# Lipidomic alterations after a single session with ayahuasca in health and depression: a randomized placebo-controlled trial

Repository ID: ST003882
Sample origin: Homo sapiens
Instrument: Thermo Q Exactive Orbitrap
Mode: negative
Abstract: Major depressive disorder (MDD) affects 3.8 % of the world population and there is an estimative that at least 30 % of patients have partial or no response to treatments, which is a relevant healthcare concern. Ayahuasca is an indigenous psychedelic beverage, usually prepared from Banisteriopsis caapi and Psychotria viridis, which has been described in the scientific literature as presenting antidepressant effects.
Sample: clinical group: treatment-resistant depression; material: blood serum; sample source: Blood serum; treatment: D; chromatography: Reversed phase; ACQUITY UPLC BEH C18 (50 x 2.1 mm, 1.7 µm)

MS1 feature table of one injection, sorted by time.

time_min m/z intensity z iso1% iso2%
11.16 856.5614 4.8e6 1 64 35
11.16 831.5451 3.5e6 1 51 22
11.16 928.5993 1.8e6 - - -
11.16 907.5623 1.5e6 1 81 -
11.16 686.5690 1.3e6 - - -
11.16 1039.5283 7.7e5 1 96 104
11.16 670.5738 7.0e5 - - -
11.16 980.6070 6.7e5 - - -
11.18 979.5594 7.4e5 - - -
11.19 854.5928 8.6e6 1 44 10
11.19 829.5465 5.9e6 1 59 -
11.19 793.5671 1.9e6 1 68 -
11.19 935.5937 1.0e6 - - -
11.19 577.5927 7.6e5 - - -
11.20 875.5730 6.7e5 - - -
11.24 779.5891 1.0e7 - - -
11.24 762.5991 1.7e6 - - -
11.24 986.5992 8.6e5 - - -
11.24 930.6051 7.6e5 - - -
11.24 701.5941 6.5e5 - - -
11.25 591.6083 1.0e6 1 38 -
11.25 801.8070 6.4e5 1 61 -
11.27 925.6303 5.4e6 1 71 -
11.27 715.5848 1.8e6 - - -
11.27 545.0153 7.3e5 - - -
11.29 901.5858 2.4e6 1 63 60
11.29 985.5975 9.2e5 - - -
11.29 763.5995 6.9e5 - - -
11.30 895.6373 8.7e5 1 76 39
11.31 722.5131 2.2e6 1 47 -
11.31 755.5690 9.5e5 1 45 -
11.32 857.6152 1.1e6 1 74 -
11.33 979.6032 7.1e5 - - -
11.33 619.6394 6.9e5 1 51 -
11.34 775.6130 6.9e7 1 65 27
11.34 778.5873 1.7e7 - - -
11.34 751.5687 1.0e7 1 57 49
11.34 761.5976 2.3e6 - - -
11.34 927.6321 2.1e6 1 28 -
11.34 829.5849 2.0e6 1 70 -
